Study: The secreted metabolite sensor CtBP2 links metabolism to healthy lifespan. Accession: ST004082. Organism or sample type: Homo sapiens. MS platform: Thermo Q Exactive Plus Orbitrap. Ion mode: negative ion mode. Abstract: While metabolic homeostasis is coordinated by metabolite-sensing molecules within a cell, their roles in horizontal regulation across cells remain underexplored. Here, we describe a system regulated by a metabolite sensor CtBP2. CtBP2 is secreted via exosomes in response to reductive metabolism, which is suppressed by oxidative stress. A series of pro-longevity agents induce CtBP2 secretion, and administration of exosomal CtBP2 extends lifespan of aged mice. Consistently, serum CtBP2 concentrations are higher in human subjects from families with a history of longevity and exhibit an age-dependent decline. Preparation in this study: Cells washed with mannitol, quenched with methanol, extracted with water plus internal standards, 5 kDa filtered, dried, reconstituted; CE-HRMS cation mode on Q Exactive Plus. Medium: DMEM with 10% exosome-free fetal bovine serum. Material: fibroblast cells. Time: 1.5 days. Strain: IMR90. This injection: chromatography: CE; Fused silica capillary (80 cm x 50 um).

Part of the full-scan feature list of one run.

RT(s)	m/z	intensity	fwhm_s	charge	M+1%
440	176.936	3.6e4	8	-	-
440	279.048	1.8e4	5	-	-
440	352.890	5.8e3	4	-	-
440	194.946	2.5e5	13	-	-
440	292.923	1.3e5	8	-	-
440	390.900	6.1e4	6	-	-
440	94.981	5.0e4	9	-	-
440	174.947	4.1e4	8	-	-
440	488.877	2.9e4	6	-	-
440	75.562	1.8e4	4	-	-
440	76.970	1.6e4	5	-	-
440	586.854	1.4e4	5	-	-
440	334.879	1.2e4	6	-	-
440	216.928	7.6e3	8	-	-
440	432.856	6.9e3	5	-	-
440	414.845	5.9e3	5	-	-
440	190.072	5.7e3	6	-	-
441	610.799	2.4e4	5	1	6
441	512.822	2.2e4	5	-	-
441	158.925	8.8e3	11	-	-
441	314.905	5.2e3	8	-	-
441	141.017	1.1e4	38	-	-
441	96.960	6.5e3	6	-	-
442	193.100	4.7e4	6	1	11
442	267.531	8.5e3	4	-	-
442	634.045	5.1e3	5	-	-
442	536.068	3.2e4	5	1	15
443	176.039	7.0e3	6	-	-
443	189.051	5.6e3	4	-	-
444	146.046	3.0e4	2	-	-
444	858.979	1.6e4	5	1	20
444	956.956	9.7e3	4	1	26
444	171.041	5.4e3	7	-	-
444	761.002	6.0e4	5	1	18
444	76.970	1.4e4	6	-	-
444	587.029	7.6e3	6	1	22
445	663.024	1.9e5	6	1	18
445	453.020	4.0e4	6	1	11
445	73.671	7.6e3	4	-	-
445	685.006	7.5e3	6	1	23
445	323.028	7.1e3	5	-	-
445	522.041	6.5e4	6	1	15
445	282.522	6.0e4	6	2	24
445	128.035	2.1e4	2	-	-
445	165.040	1.3e4	4	-	-
445	129.092	5.6e3	8	-	-
445	241.012	5.1e3	7	-	-
446	176.936	2.6e4	5	-	-
446	747.541	5.4e3	3	-	-
447	698.553	6.6e3	4	-	-
447	810.078	5.6e3	3	-	-
448	649.565	6.3e3	3	-	-
448	674.103	6.1e3	3	-	-
448	734.082	6.0e3	4	1	46
448	341.999	3.9e4	7	1	7
448	146.027	1.1e4	5	-	-
448	146.025	7.7e3	3	-	-
448	723.091	7.0e3	3	-	-
448	168.028	5.5e3	6	-	-
449	328.125	2.0e4	2	-	-
449	246.027	1.5e4	10	-	-
449	636.106	6.7e3	4	2	42
449	128.035	1.9e5	3	-	-
449	102.056	1.9e5	3	1	4
449	266.005	1.4e4	11	-	-
449	709.632	8.0e3	3	-	-
450	413.057	7.3e3	9	-	-
450	930.213	6.8e3	8	-	-
450	856.687	6.5e3	8	-	-
450	783.660	6.5e3	5	-	-
451	244.016	5.5e3	4	-	-
451	808.699	5.3e3	6	-	-
452	102.056	3.2e5	4	-	-
452	682.014	6.0e4	10	1	15
452	807.697	1.6e4	8	2	73
452	162.041	1.4e4	8	-	-
452	612.157	5.7e3	7	-	-
452	146.063	3.0e4	2	-	-
452	685.683	2.1e4	6	-	-
452	881.224	1.8e4	5	-	-
452	660.644	1.2e4	8	2	48
452	734.672	1.0e4	6	2	60
452	833.739	6.5e3	4	-	-
452	1028.779	5.1e3	6	-	-
453	146.064	3.0e4	3	-	-
453	146.029	2.5e4	5	-	-
453	128.035	3.3e5	4	1	5
453	587.117	6.2e3	8	-	-
454	905.762	2.9e4	5	1	30
454	294.096	7.8e3	5	-	-
454	995.983	7.7e3	5	-	-
454	129.019	7.0e3	8	-	-
454	1028.277	6.5e3	4	-	-
454	783.247	5.4e4	5	2	54
454	315.081	4.5e4	8	1	14
454	709.720	4.2e4	5	2	58
454	660.731	1.9e4	3	2	52
454	331.055	1.5e4	7	-	-
454	783.159	1.1e4	8	-	-
454	931.804	8.7e3	2	-	-
454	881.726	8.5e3	3	-	-
454	146.330	6.2e3	6	-	-
454	1028.866	5.4e3	5	2	106
454	145.763	5.3e3	6	-	-
454	71.914	5.3e3	5	-	-
455	685.182	5.9e4	6	1	24
455	807.785	3.6e4	3	2	57
455	832.235	3.3e4	6	2	73
455	767.068	2.8e4	6	1	26
455	881.312	2.5e4	3	2	75
455	391.075	2.3e4	8	-	-
455	734.170	2.2e4	7	-	-
455	1028.366	1.9e4	2	1	30
455	979.289	1.7e4	5	2	75
455	1003.827	1.6e4	3	1	58
455	611.656	1.5e4	3	-	-
455	906.264	1.5e4	5	2	57
455	954.840	1.2e4	3	2	103
455	587.205	8.9e3	4	-	-
455	116.035	6.9e3	5	-	-
455	996.316	6.0e3	3	-	-
455	328.125	7.3e4	3	-	-
455	734.257	4.2e4	3	2	51
455	856.774	4.1e4	5	2	77
455	758.709	3.7e4	6	2	67
455	930.300	2.8e4	3	1	44
455	636.193	2.3e4	5	2	44
456	339.086	1.8e5	2	1	11
456	813.055	2.5e4	3	-	-
456	74.025	1.8e4	3	-	-
456	954.752	9.8e3	7	2	85
456	98.025	7.4e3	5	-	-
456	482.102	7.3e3	4	-	-
456	385.074	3.3e5	2	-	-
456	259.130	3.6e4	3	-	-
456	231.098	2.9e4	2	-	-
456	193.033	1.8e4	2	-	-
456	374.112	1.5e4	2	-	-
456	497.101	1.3e4	2	-	-
456	485.097	1.2e4	2	2	49
456	193.031	8.4e3	2	-	-
456	148.044	8.2e3	4	-	-
457	290.010	2.3e5	2	-	-
457	535.037	1.0e5	3	1	13
457	468.129	4.6e4	3	1	25
457	267.015	2.3e4	2	-	-
457	149.061	2.3e4	2	-	-
457	288.021	1.6e4	2	-	-
457	162.023	1.6e4	3	-	-
457	566.106	1.3e4	2	-	-
457	76.970	1.3e4	3	-	-
457	452.134	6.8e3	3	-	-
457	199.018	5.7e3	2	-	-
457	94.981	4.1e4	2	-	-
457	633.014	1.9e4	2	-	-
457	75.562	1.4e4	2	-	-
458	181.072	7.5e4	2	-	-
458	279.048	2.3e4	2	-	-
458	241.093	1.7e4	5	-	-
458	377.025	1.0e4	2	-	-
458	130.051	1.3e5	3	1	5
458	108.996	3.3e4	3	-	-
458	167.021	3.1e4	3	-	-
458	88.040	1.7e4	3	-	-
458	245.114	1.4e4	4	1	14
458	228.028	1.4e4	2	-	-
459	176.936	3.7e4	4	-	-
459	586.854	1.6e4	13	-	-
460	75.562	1.7e4	5	-	-
460	115.076	1.3e4	3	-	-
460	349.054	8.2e4	4	1	12
460	545.007	1.4e4	4	1	11
460	128.017	7.0e3	3	-	-
460	642.984	6.6e3	4	-	-
460	83.991	6.2e3	3	-	-
461	94.981	4.9e4	15	-	-
461	174.947	4.3e4	6	-	-
461	447.031	2.8e4	4	1	12
461	126.002	1.9e4	3	1	6
461	269.984	1.2e4	3	-	-
461	467.091	8.6e3	4	1	23
461	353.049	9.2e4	3	1	19
461	176.936	3.7e4	5	-	-
461	451.026	1.3e4	3	1	31
462	412.882	6.3e3	15	-	-
463	488.877	3.3e4	14	-	-
463	334.879	1.4e4	14	1	7
463	169.992	1.2e4	3	-	-
464	512.822	2.3e4	13	-	-
464	283.105	5.5e3	4	-	-
464	352.890	5.1e3	14	-	-
464	245.114	1.5e4	4	-	-
464	456.075	1.2e4	5	2	35
464	203.067	8.2e3	4	-	-
465	98.974	7.7e3	9	-	-
465	414.845	6.5e3	13	-	-
465	254.913	6.0e3	15	-	-
465	610.799	2.7e4	13	-	-
465	75.562	1.8e4	5	-	-
466	217.083	2.8e4	3	1	10
466	141.017	1.1e4	23	-	-
466	76.970	1.7e4	16	-	-
466	423.161	5.1e3	12	-	-
467	174.947	4.4e4	8	-	-
467	460.027	1.7e4	4	1	10
467	180.522	1.2e4	3	-	-
467	216.928	8.5e3	17	-	-
467	129.056	7.6e3	4	-	-
468	362.050	6.9e4	4	1	13
468	209.990	8.2e3	4	-	-
468	302.099	8.2e3	5	1	20
468	558.004	6.6e3	4	-	-
468	108.996	3.5e4	7	-	-
468	236.903	1.0e4	15	-	-
468	423.065	8.1e3	3	-	-
469	176.936	4.1e4	11	-	-
469	231.098	1.4e4	4	1	10
469	386.095	1.2e4	4	2	25
469	432.856	8.7e3	13	-	-
469	200.002	5.7e3	4	-	-
469	390.900	6.2e4	15	-	-
470	259.130	1.3e4	5	-	-
470	132.030	1.9e5	2	-	-
470	117.056	2.7e4	4	1	6
470	300.049	1.8e4	4	1	8
470	230.997	1.5e4	4	-	-
470	248.582	7.3e3	5	-	-
470	398.026	5.6e3	4	-	-
471	135.045	4.1e4	4	1	9
472	327.984	3.3e4	5	-	-
472	363.044	8.2e3	4	-	-
473	181.072	2.6e5	3	1	7
473	314.109	8.3e4	3	1	14
473	241.093	7.7e4	3	1	8
473	279.048	5.7e4	2	1	7
473	248.080	2.8e4	9	1	4
473	377.025	2.4e4	2	1	5
473	115.004	1.8e4	3	-	-
473	230.007	2.9e5	4	1	4
473	133.033	1.1e5	4	1	1
473	88.040	1.1e5	4	1	3
473	265.067	2.8e4	3	1	8
473	287.050	1.2e4	3	-	-
473	114.020	1.0e4	3	-	-
473	325.095	8.9e3	2	-	-
473	251.989	8.7e3	5	-	-
473	528.134	6.1e3	3	-	-
473	317.109	5.8e3	2	-	-
474	135.030	1.5e5	2	-	-
474	479.093	3.8e4	3	1	17
474	309.109	6.2e3	4	-	-
474	346.055	2.3e5	4	1	10
474	444.032	6.0e4	4	1	9
474	542.009	2.0e4	4	1	12
474	639.986	6.7e3	4	-	-
474	295.093	5.4e3	4	-	-
475	135.030	3.4e5	3	1	4
475	271.067	1.1e4	3	-	-
475	75.009	5.6e3	4	-	-
475	233.007	5.2e4	3	1	6
475	279.053	3.2e4	2	1	12
475	454.111	2.6e4	3	1	22
475	226.552	2.2e4	3	2	25
475	552.088	9.7e3	3	1	21
475	278.056	9.0e3	2	-	-
475	369.044	5.8e3	3	-	-
476	101.061	9.8e3	2	-	-
476	330.984	7.2e3	3	-	-
476	376.133	5.6e3	4	-	-
476	274.104	1.3e4	3	1	12
477	75.562	1.7e4	8	-	-
478	207.012	8.3e4	4	1	10
478	176.936	3.4e4	2	-	-
478	304.989	1.5e4	4	1	16
478	144.030	1.4e4	3	-	-
478	242.007	8.9e3	4	-	-
478	98.974	6.3e3	4	-	-
478	828.033	5.9e3	3	1	19
478	126.020	5.7e3	3	-	-
478	319.043	4.4e4	4	1	11
478	840.046	3.5e4	4	1	28
478	938.022	9.0e3	4	1	30
478	514.997	7.2e3	4	1	16
479	203.067	1.1e5	4	1	8
479	742.067	1.0e5	4	1	25
479	309.506	7.0e4	4	1	4
479	301.044	1.9e4	4	1	8
479	417.020	1.2e4	5	1	9
479	310.008	1.1e4	4	2	26
479	370.530	1.5e4	4	2	24
479	399.021	8.1e3	4	-	-
479	241.072	7.1e3	5	2	27
479	159.077	6.2e3	4	-	-
480	94.981	4.4e4	2	-	-
480	293.114	6.4e3	4	-	-
480	176.936	3.7e4	6	-	-
480	108.996	3.4e4	10	-	-
480	76.970	1.6e4	9	-	-
480	365.120	7.7e3	4	1	20
481	166.018	6.1e4	3	1	5
481	263.995	1.2e4	3	-	-
482	94.981	4.5e4	3	-	-
482	289.033	2.2e4	4	1	10
482	387.010	6.7e3	4	-	-
482	245.114	8.9e3	5	-	-
483	128.035	2.6e5	2	-	-
483	181.072	8.0e4	3	1	5
483	279.048	3.0e4	3	-	-
483	241.093	2.4e4	3	1	7
483	377.025	1.0e4	3	-	-
483	310.114	6.4e3	2	-	-
484	88.040	1.4e4	2	-	-
484	152.996	7.1e3	4	-	-
484	96.960	5.6e3	5	-	-
485	347.039	1.1e4	4	1	11
485	129.039	1.1e5	3	1	2
485	152.002	7.4e4	3	1	3
485	257.078	4.9e4	3	1	12
485	119.035	1.5e4	4	-	-
485	249.979	1.4e4	4	-	-
485	247.994	1.2e4	3	-	-
485	323.989	1.0e4	4	-	-
485	347.956	1.0e4	4	-	-
485	749.057	9.3e3	4	1	25
485	355.054	8.7e3	3	-	-
485	445.933	7.7e3	4	-	-
486	224.023	6.4e3	4	-	-
486	176.936	3.3e4	3	-	-
486	274.104	5.4e3	3	-	-
487	424.049	7.0e3	4	-	-
488	94.981	3.9e4	7	-	-
488	292.104	1.8e4	4	1	14
488	300.049	8.5e4	4	1	10
488	398.025	2.1e4	4	1	10
488	76.970	1.7e4	7	-	-
488	260.089	1.3e4	4	1	11
488	116.035	6.1e3	4	-	-
488	252.388	5.2e3	5	3	35
489	129.056	2.7e5	5	1	6
489	103.040	4.2e4	4	1	5
489	322.044	3.7e4	4	1	9
489	132.012	3.6e4	3	-	-
489	379.086	1.4e4	5	2	28
489	496.002	1.1e4	3	-	-
489	420.021	1.1e4	4	1	15
489	229.989	1.1e4	3	-	-
489	351.104	9.4e3	4	1	19
489	227.032	1.0e4	5	-	-
490	73.029	1.5e4	13	-	-
490	313.044	7.3e3	4	-	-
491	76.970	1.7e4	8	-	-
491	580.959	7.3e3	4	-	-
491	678.936	5.9e3	4	-	-
492	189.052	1.4e5	4	1	7
492	287.028	1.8e4	4	1	8
492	236.903	1.2e4	62	-	-
492	385.005	1.1e4	4	-	-
492	482.982	5.4e3	3	-	-
492	170.997	1.9e4	4	-	-
492	293.114	5.4e3	4	-	-
492	119.035	5.4e3	4	-	-
493	176.936	3.7e4	3	-	-
494	94.981	4.7e4	8	-	-
494	387.010	2.0e4	5	1	9
494	75.562	1.8e4	11	-	-
494	247.093	1.1e4	4	1	12
495	289.033	7.4e4	5	1	8
495	484.987	1.4e4	5	1	8
495	582.963	7.4e3	4	-	-
495	176.936	3.4e4	4	-	-
495	279.098	1.5e4	4	1	23
495	273.038	1.1e4	4	1	10
495	494.098	7.8e3	4	2	37
495	345.105	5.6e3	4	-	-
496	174.947	4.2e4	24	-	-
496	115.040	6.8e3	4	-	-
496	108.996	3.5e4	6	-	-
497	421.005	2.2e5	4	1	9
497	518.982	5.4e4	4	1	11
497	280.023	4.5e4	4	1	10
497	616.959	3.2e4	4	1	12
497	647.064	9.3e3	3	-	-
497	745.040	6.4e3	3	1	16
498	94.981	4.3e4	4	-	-
498	714.935	1.6e4	4	1	16
498	78.960	5.6e3	9	-	-
499	171.012	1.4e4	3	1	8
499	322.044	7.5e3	4	-	-
500	76.970	1.7e4	3	-	-
500	274.104	1.5e4	5	1	14
500	377.033	4.3e4	5	2	26
500	217.083	6.8e3	4	-	-
501	755.075	1.5e4	5	1	27
501	853.053	5.5e3	4	1	31
501	259.022	1.6e5	4	1	6
501	552.953	1.4e4	4	1	11
501	650.930	7.6e3	4	-	-
502	356.999	4.2e4	5	1	10
502	454.976	2.2e4	5	1	10
502	456.992	5.2e3	4	-	-
